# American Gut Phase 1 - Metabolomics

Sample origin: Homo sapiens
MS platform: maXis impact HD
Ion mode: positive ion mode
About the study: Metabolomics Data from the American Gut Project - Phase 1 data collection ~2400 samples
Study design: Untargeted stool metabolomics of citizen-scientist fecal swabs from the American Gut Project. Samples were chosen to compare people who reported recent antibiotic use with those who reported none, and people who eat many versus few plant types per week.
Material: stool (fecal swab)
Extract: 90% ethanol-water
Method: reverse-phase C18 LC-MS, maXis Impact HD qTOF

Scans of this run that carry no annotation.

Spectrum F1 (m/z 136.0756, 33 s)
81.0077 23
91.0528 36
113.0885 29
116.9302 17
118.0702 24
119.0363 93
127.0012 32
136.0739 100

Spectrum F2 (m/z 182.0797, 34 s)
82.0516 6
84.9583 9
97.9681 22
103.0527 10
115.9781 6
119.0491 20
123.0439 26
131.9715 6
135.0249 6
136.0376 8
136.0753 100
137.0767 11
139.9629 7
141.9602 20
159.9700 12
165.0547 72
176.9958 7
182.0807 89

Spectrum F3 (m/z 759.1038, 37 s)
121.0640 34
138.0883 31
140.0650 6
142.0963 12
244.1367 6
258.0322 7
267.9390 7
329.9510 8
393.9762 6
405.9922 7
540.0032 8
586.9586 7
612.1163 6
620.0233 7
621.9530 7
622.0306 100
623.0314 29
624.0306 8

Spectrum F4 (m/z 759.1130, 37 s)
121.0658 24
122.0686 5
138.0926 53
139.0958 5
140.0887 7
142.0967 10
268.9904 5
339.8651 5
455.9882 6
465.0829 5
495.8119 5
538.0087 5
539.9991 7
558.0318 5
602.0181 6
622.0302 100
623.0380 32
624.0334 5

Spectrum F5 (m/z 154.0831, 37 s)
98.9819 43
100.9665 61
110.0340 52
114.0722 39
135.9482 94
136.0120 100
136.0428 33

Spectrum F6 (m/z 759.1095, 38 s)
121.0666 25
122.0674 9
132.1030 5
136.0633 5
138.0903 43
139.0950 5
142.1014 18
207.0708 5
212.9192 5
353.9547 6
389.8473 5
393.4103 6
467.8797 4
477.9206 5
593.0363 5
622.0308 100
623.0328 12
739.9833 5

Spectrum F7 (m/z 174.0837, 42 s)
114.0572 16
116.0885 11
127.0487 11
127.9869 12
146.0731 16
148.0818 12
154.9697 14
157.0809 19
163.1273 20
174.0805 100

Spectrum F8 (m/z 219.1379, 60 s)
83.9277 21
100.0578 15
101.0596 67
110.0983 15
112.0742 16
127.0768 21
138.0397 15
138.0909 44
152.9647 13
154.1260 19
156.1054 14
169.0362 15
174.0160 22
182.1173 100
183.1178 13
186.9312 33
194.9444 35
219.1396 78

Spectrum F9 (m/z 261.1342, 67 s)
87.9977 11
129.1039 7
137.9655 6
146.0245 7
172.0258 9
175.1146 7
198.1026 6
208.9920 10
213.1508 7
216.1373 9
222.0244 9
227.1643 6
234.0444 6
236.9972 5
243.0674 7
244.0753 11
257.8995 8
261.1334 100

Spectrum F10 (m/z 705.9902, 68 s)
88.1101 8
246.9121 7
320.9844 10
352.0947 10
352.9325 6
360.0466 7
374.9722 10
444.7788 9
518.0111 6
529.7308 6
540.7912 6
602.0425 16
603.0201 8
644.0081 100
644.0850 7
645.0106 7
651.8286 8
678.1533 6

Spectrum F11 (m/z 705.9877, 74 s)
84.9130 23
185.0097 9
204.9742 7
245.0967 8
246.9198 7
520.6422 8
521.4625 12
561.8526 7
567.0436 10
597.8932 12
604.0309 9
622.0264 7
637.7884 7
644.0092 100
645.0174 20
678.6971 7
685.9764 12
705.9836 50

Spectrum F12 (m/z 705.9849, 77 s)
89.1078 8
237.8281 8
248.9802 7
322.9733 8
451.2624 8
455.9734 6
474.4321 7
559.0286 7
602.0354 22
604.0184 8
628.4954 8
643.9259 6
644.0106 100
645.0193 28
646.0280 8
659.9658 7
685.9881 7
705.9788 52

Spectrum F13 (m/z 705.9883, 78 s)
126.0347 7
245.9404 7
246.9223 6
267.9402 5
301.9146 9
309.9579 6
393.9646 6
475.1019 6
515.9369 6
539.9835 12
546.3777 6
602.0287 9
603.0028 7
629.0084 6
644.0131 100
645.0088 16
687.2692 8
705.9822 41

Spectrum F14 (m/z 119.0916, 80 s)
95.9548 41
117.0451 74
119.0905 100

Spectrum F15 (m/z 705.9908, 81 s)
83.0223 6
246.9780 6
272.8754 6
277.1258 6
286.8703 6
290.9254 7
483.8346 6
514.9434 7
521.7432 7
529.9420 8
538.0236 6
602.0272 36
611.7208 8
627.8072 7
632.9949 7
644.0155 100
645.0204 21
705.9872 67

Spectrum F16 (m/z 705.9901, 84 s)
84.0826 7
84.9619 6
269.9382 6
394.4647 7
397.7892 6
481.9911 6
527.4062 8
537.9962 11
550.5007 7
553.9541 6
602.0226 18
602.6226 8
603.0381 11
639.9844 6
643.9417 12
644.0121 100
645.0047 16
705.9821 57

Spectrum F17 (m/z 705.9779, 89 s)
86.0949 6
131.9678 6
267.9472 5
393.9594 7
403.4322 5
470.3658 8
540.0018 10
559.9427 6
602.0266 13
603.0210 7
622.0385 6
644.0114 100
645.0145 11
645.2354 7
657.9728 7
659.9529 6
685.9735 7
705.9845 46

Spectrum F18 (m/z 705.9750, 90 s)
83.0202 4
270.9167 7
350.3932 5
435.9968 5
436.1957 6
499.0066 5
506.7223 6
515.9330 5
552.3754 7
602.0331 5
643.8224 6
644.0137 100
645.0112 27
646.0017 5
646.8083 5
685.9674 7
686.9814 7
705.9772 55

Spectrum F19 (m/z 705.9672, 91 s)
84.9609 9
286.9300 5
347.0305 7
376.3297 6
423.2560 6
485.9911 6
513.6962 8
517.9993 6
538.0211 11
575.5713 6
579.0779 7
599.9556 5
602.0228 17
612.0578 7
638.8868 9
644.0125 100
645.0235 15
646.0204 6

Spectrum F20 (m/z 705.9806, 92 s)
84.0231 4
84.9097 5
88.1158 5
212.9147 5
270.0057 5
299.0117 5
322.2128 7
383.9119 4
391.3243 7
417.9663 4
429.1923 4
496.0546 4
527.9920 4
602.0327 9
644.0107 100
644.9402 4
645.0098 15
705.9809 53

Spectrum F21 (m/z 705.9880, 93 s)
82.9458 9
129.0493 8
250.9283 8
251.0679 12
291.1968 10
351.8076 7
499.9912 7
582.0226 8
599.9119 8
602.0273 34
603.0038 14
617.9774 8
638.9929 9
640.3195 8
644.0078 100
645.0073 31
685.9689 8
705.9845 95

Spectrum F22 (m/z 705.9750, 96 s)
84.9589 4
209.9788 4
228.9574 4
309.8932 4
344.8684 4
391.9852 4
496.9556 4
602.0244 6
619.7484 4
622.0343 5
623.0470 8
644.0088 100
644.9336 6
645.0186 20
646.0125 6
647.0179 6
690.0863 6
705.9786 38

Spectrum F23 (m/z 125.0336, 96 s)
84.9597 100
102.9442 6
102.9690 5

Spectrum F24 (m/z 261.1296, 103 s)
88.0368 5
175.1205 10
177.0572 7
203.8656 15
214.1131 8
219.9846 12
261.1329 100

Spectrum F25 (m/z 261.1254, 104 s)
135.9442 89
149.0952 100
163.0278 66
166.9473 83
171.0299 66
177.1127 74
237.0560 54

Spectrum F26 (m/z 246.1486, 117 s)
100.0764 32
104.0686 15
111.0455 10
118.0866 12
135.9874 11
136.9319 10
180.1172 15
191.0572 16
203.0245 11
207.0536 13
216.0576 11
224.9895 15
227.0992 17
229.1171 17
236.8812 11
239.0457 21
246.1460 100

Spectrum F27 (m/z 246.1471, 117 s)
82.0613 9
84.0426 8
86.0634 6
87.0452 6
100.0774 47
101.0580 6
113.9077 5
127.0644 7
128.0341 8
142.0917 8
145.0945 10
203.0245 7
207.0124 10
207.0527 7
209.0697 10
219.9004 5
222.8992 8
246.1465 100

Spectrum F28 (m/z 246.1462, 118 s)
98.0583 7
101.0583 10
102.0533 8
118.0864 8
133.0134 7
133.9649 7
141.0169 10
145.0925 7
183.1104 7
188.0888 11
189.0411 5
204.0227 9
214.7690 14
219.9795 10
226.0711 11
246.1468 100

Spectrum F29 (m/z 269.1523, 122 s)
84.0838 12
153.0238 3
154.9448 6
166.0923 4
169.0958 12
170.0749 3
177.1194 5
179.0305 5
183.1824 5
191.0437 3
196.0966 6
225.0027 4
226.1145 4
228.0264 4
234.1233 3
237.1180 4
244.9254 5
269.1503 100

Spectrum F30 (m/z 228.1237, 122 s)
84.0767 5
84.9606 7
106.0718 6
111.0771 5
124.0219 5
137.9647 6
142.9680 5
153.0957 9
163.0521 5
163.9441 8
164.1103 8
165.0898 7
181.9626 8
182.1115 5
204.9674 13
210.1107 9
212.9465 8
228.1243 100

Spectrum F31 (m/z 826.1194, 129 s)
178.9755 5
188.0696 15
190.0765 6
198.1333 4
204.1206 4
205.0955 34
366.1245 4
389.0793 4
411.9771 4
493.5866 4
540.0065 9
609.4994 4
622.0286 100
623.0319 20
623.1154 5
715.5916 4
769.0984 4
824.3094 4

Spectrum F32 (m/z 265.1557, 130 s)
123.0567 5
123.0817 10
124.0947 13
145.0614 8
150.1025 6
164.0848 10
165.1042 22
167.1146 6
183.0176 12
189.9631 8
208.1722 5
219.1206 17
223.1054 7
235.1153 9
245.9552 5
247.0721 12
265.1574 100

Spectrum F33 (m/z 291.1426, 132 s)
123.1120 6
126.1023 6
129.1010 5
154.0834 6
161.0853 11
174.1157 5
180.0612 7
187.0928 6
189.1226 15
196.9651 9
217.0372 6
219.1034 6
249.0442 7
271.1658 6
289.0913 28
289.1329 9
289.1772 100
291.1424 28

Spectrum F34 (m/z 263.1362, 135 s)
261.1314 100
263.1364 32

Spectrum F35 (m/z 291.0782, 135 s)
84.0452 11
115.0034 7
116.0690 12
159.0323 12
163.0298 7
165.9635 7
177.0428 18
182.1302 7
189.1216 7
193.0588 7
207.0533 11
223.0296 7
250.1239 8
271.1743 8
278.1878 7
289.0893 100
289.1765 75
291.0797 55

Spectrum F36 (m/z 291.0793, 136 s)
114.0639 4
118.0857 4
133.0188 4
145.0146 5
188.1067 4
203.1055 5
207.0506 4
227.1255 4
229.0983 4
231.0791 10
249.0419 3
265.0954 6
273.0963 4
284.2361 4
289.0416 5
289.0910 100
289.1899 7
291.0791 26

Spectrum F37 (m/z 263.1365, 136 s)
91.9159 2
219.1115 3
240.1303 2
261.1300 100
263.1365 31

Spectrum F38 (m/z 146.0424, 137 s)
86.9760 7
101.9969 5
103.0438 7
104.0296 12
104.0501 8
111.0840 8
113.0375 8
114.0404 7
114.9745 8
126.0441 34
130.9656 5
133.0303 7
134.9798 10
136.9531 13
137.0107 5
141.0511 6
142.0156 6
146.0428 100

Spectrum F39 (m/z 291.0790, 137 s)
111.0463 7
118.0681 10
157.9620 8
160.0741 4
163.0280 6
173.0918 5
202.0499 5
203.0510 4
207.0322 5
207.1329 5
231.0699 5
243.1505 15
247.0931 5
249.0335 5
265.1089 9
280.0856 5
289.0919 100
291.0818 28

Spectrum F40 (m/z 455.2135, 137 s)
116.0693 44
140.0712 11
163.0753 14
171.1329 9
183.0978 12
195.0773 73
196.0766 26
223.0711 66
239.1560 11
294.1518 30
295.1508 27
322.1402 92
323.1472 34
437.2080 100
438.2116 20
439.2097 15
453.6562 10
455.2154 33

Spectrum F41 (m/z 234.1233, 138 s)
107.0509 14
120.0615 8
120.0835 6
131.0514 4
153.9572 6
158.0120 7
163.0272 6
164.1130 5
178.8459 11
178.9932 5
185.9351 7
188.1323 5
201.1138 5
207.0511 6
210.0877 6
230.0262 6
232.1366 7
234.1236 100

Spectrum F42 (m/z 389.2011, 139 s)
82.0251 8
83.0468 8
121.1034 8
147.1137 9
171.1019 8
205.0572 9
226.1252 11
286.9388 8
288.9823 9
292.9359 8
308.1685 8
330.1588 8
341.0153 8
348.1830 9
353.1697 9
374.1241 8
387.2344 12
389.2052 100

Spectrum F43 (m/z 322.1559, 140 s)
103.0735 6
112.0495 5
114.0897 5
122.0379 5
123.0537 5
130.0836 5
145.0333 9
172.1426 5
180.0979 5
197.0787 5
198.1497 5
205.0931 5
259.0821 5
261.1213 6
303.1414 100
304.1500 13
320.2062 6
322.1560 47

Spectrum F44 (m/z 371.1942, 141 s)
110.0697 11
114.0625 10
120.9779 10
155.0838 9
178.0535 9
194.1017 9
195.0857 9
211.0646 11
225.1153 12
267.9801 11
283.1833 13
285.1485 9
306.1975 13
308.8795 10
354.1629 19
360.0004 11
364.6683 11
371.1949 100

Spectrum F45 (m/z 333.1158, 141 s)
85.0379 12
113.0689 11
130.0885 10
134.0892 9
140.0848 10
146.0713 9
173.9228 10
233.1305 9
234.8490 11
249.1650 12
257.0566 12
261.0843 9
276.0094 10
289.0910 15
313.1865 9
314.1322 10
321.0868 12
333.1147 100

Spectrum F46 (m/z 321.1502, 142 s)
107.0486 2
122.0628 3
136.0781 3
165.1298 2
166.0938 3
275.1104 6
276.1120 4
277.0957 2
299.1291 2
303.1448 12
313.1237 2
319.1361 100
321.1510 22

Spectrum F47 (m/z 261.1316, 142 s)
96.0145 8
116.0735 16
130.0844 11
166.9626 9
177.0804 8
198.0735 8
216.1098 17
228.0959 11
231.0630 16
237.0048 8
237.1192 12
240.9083 8
246.0831 21
251.1098 8
254.1575 8
257.0197 9
259.1197 8
261.1299 100

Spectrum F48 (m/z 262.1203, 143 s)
76.0366 41
128.0644 50
131.0471 38
134.0569 44
142.1213 40
142.9786 38
148.0546 41
150.0586 41
164.0524 41
171.0716 40
203.0971 54
216.1182 75
219.9943 44
229.1196 59
233.9538 41
243.0461 47
243.1328 100
260.1430 56

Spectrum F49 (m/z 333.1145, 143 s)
115.0695 4
158.0184 3
220.0945 4
227.1125 4
231.0863 17
232.0889 4
245.0692 4
259.1349 5
272.1602 5
289.0962 4
297.1889 5
299.1375 4
315.1278 3
322.1492 5
322.6777 4
323.1693 4
331.1959 7
333.1142 100

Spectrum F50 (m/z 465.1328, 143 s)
133.0866 6
195.0615 16
201.1458 6
209.0821 9
236.1224 7
253.1549 10
295.1911 10
314.9033 6
334.1063 9
343.0296 10
369.3417 8
378.9598 8
383.4685 8
398.3013 7
405.1758 8
463.0895 7
463.2302 9
465.1365 100

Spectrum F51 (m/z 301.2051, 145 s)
89.0599 24
133.0858 27
177.1125 12
195.1231 2
239.1485 3
283.1754 100
284.1787 14
285.1802 3

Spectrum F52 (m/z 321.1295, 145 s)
261.1300 5
319.0729 2
319.1369 100
321.1324 15

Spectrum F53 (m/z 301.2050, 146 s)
89.0597 27
133.0857 25
177.1122 13
195.1214 3
283.1754 100
284.1793 14
285.1804 3

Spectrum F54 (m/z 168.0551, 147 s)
91.0213 5
109.0638 3
113.0407 4
115.0050 5
117.0376 7
123.0795 5
125.0956 3
126.0431 18
133.0345 4
139.0511 23
143.9984 3
148.0603 6
148.9787 3
151.0941 3
153.9811 6
155.0477 9
163.0365 4
168.0549 100

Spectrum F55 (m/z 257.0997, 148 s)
93.0463 5
99.0815 5
112.1124 4
133.0902 5
159.0875 9
172.0186 6
197.1102 4
198.1124 5
213.1231 8
234.9886 4
237.1210 4
237.1612 5
238.1810 4
239.1509 3
240.1662 6
252.9283 7
257.0978 100

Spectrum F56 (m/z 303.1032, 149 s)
84.0826 7
89.0613 12
138.0807 7
146.0713 11
155.0423 10
163.0355 8
168.0486 7
173.0894 8
175.9769 9
184.1083 8
216.0252 8
235.9581 8
241.1191 8
242.8593 7
275.1198 8
280.0017 8
284.1410 10
303.1054 100

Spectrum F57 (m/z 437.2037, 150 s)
79.0525 10
116.0679 30
122.0602 7
189.0162 7
189.0732 8
195.0760 100
223.0719 71
224.0749 8
277.0835 7
294.1149 10
294.1541 17
308.1414 11
322.0930 12
322.1381 49
344.9582 8
363.1880 7
392.2308 8
395.1270 8

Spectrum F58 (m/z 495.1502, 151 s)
142.0565 3
146.9889 4
156.1008 3
222.1431 3
240.0894 3
255.1010 3
279.0370 3
323.1201 3
325.9637 3
375.1981 8
405.1588 3
417.1266 3
417.7028 6
430.0683 3
444.9857 3
464.2046 3
493.2163 3
495.1487 100

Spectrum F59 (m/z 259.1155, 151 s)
86.0962 18
101.0534 8
109.0322 9
122.0591 9
156.1145 6
161.0660 7
172.9949 5
188.1032 6
191.1322 13
206.0091 6
214.0720 9
222.1171 5
230.2478 9
234.9402 4
235.0919 5
235.1535 7
259.1180 100

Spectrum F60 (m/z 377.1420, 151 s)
129.1011 5
140.0832 7
155.0714 6
163.1110 7
182.0900 8
194.1268 6
221.1340 8
227.2047 6
231.1380 7
251.0811 5
275.1089 6
309.9498 8
311.0830 6
317.1209 7
329.0039 6
335.1690 5
375.1611 8
377.1422 100

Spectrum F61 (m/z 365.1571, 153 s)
182.0789 2
363.1623 100
365.1576 98

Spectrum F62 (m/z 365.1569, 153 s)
305.1568 7
363.1625 100
365.1586 33

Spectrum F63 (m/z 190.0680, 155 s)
100.9887 4
106.9818 3
117.0427 3
119.0054 2
126.0437 10
133.0185 2
139.0524 16
140.9777 3
147.0379 4
148.0580 6
155.0455 7
161.0645 26
166.9786 4
167.9778 2
175.0298 3
179.9756 3
181.0426 2
190.0672 100

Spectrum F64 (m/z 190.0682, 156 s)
100.9911 5
106.0818 7
116.9659 10
139.0531 26
145.0186 5
145.0677 5
148.0565 7
159.0332 6
160.0885 5
161.0673 24
169.9594 6
181.0359 10
190.0663 100

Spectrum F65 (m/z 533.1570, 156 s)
145.0199 3
218.0584 3
233.0565 2
253.0750 3
277.0948 4
344.1577 3
382.0586 3
393.0820 4
405.2122 2
410.1654 2
437.2365 100
438.2375 27
439.2438 8
451.2073 7
453.2120 4
455.9613 2
531.2065 6
533.1600 30

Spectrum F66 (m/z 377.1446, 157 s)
97.9913 4
116.9719 4
133.9702 4
153.0771 4
155.0049 4
184.1028 7
187.0835 5
215.0670 4
249.1269 5
260.1059 4
264.0089 4
283.1225 4
313.1168 4
315.1972 5
319.1391 4
349.1842 4
375.1776 6
377.1416 100

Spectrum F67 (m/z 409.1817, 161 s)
349.1850 6
407.1886 100
409.1846 35

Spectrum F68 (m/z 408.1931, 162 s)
349.1839 63
350.1885 8
408.1924 100

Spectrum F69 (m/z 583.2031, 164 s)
125.0061 4
271.0298 5
342.0457 5
353.1173 5
384.1909 5
387.1015 5
411.1113 5
419.0487 5
442.2013 6
463.2499 8
481.0213 5
482.0892 11
487.8014 5
549.7739 6
558.0139 6
567.2827 7
580.2076 7
583.2046 100

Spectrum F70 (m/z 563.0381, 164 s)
156.0152 3
271.0373 3
293.0145 100
294.0184 14
295.0140 12
308.9769 2
311.0233 2
481.2674 10
482.2639 5
549.2716 2

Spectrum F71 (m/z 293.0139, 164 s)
85.0839 6
104.9999 6
124.0844 5
156.0182 5
165.9937 6
166.0717 7
172.9748 6
187.0961 5
206.1508 5
211.1384 5
242.1032 5
259.0522 5
264.0821 7
267.1191 7
268.1208 6
276.0833 6
290.0782 6
293.0144 100

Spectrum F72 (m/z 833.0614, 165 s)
293.0137 100
294.0172 14
295.0106 10
311.0274 4
563.0379 16
564.0373 4
565.0407 3

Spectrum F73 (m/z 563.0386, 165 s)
293.0141 100
294.0155 13
295.0102 11
311.0283 2

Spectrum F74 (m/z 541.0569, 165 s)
156.0112 51
157.0130 3
158.0068 2
271.0328 100
272.0348 8
273.0308 10
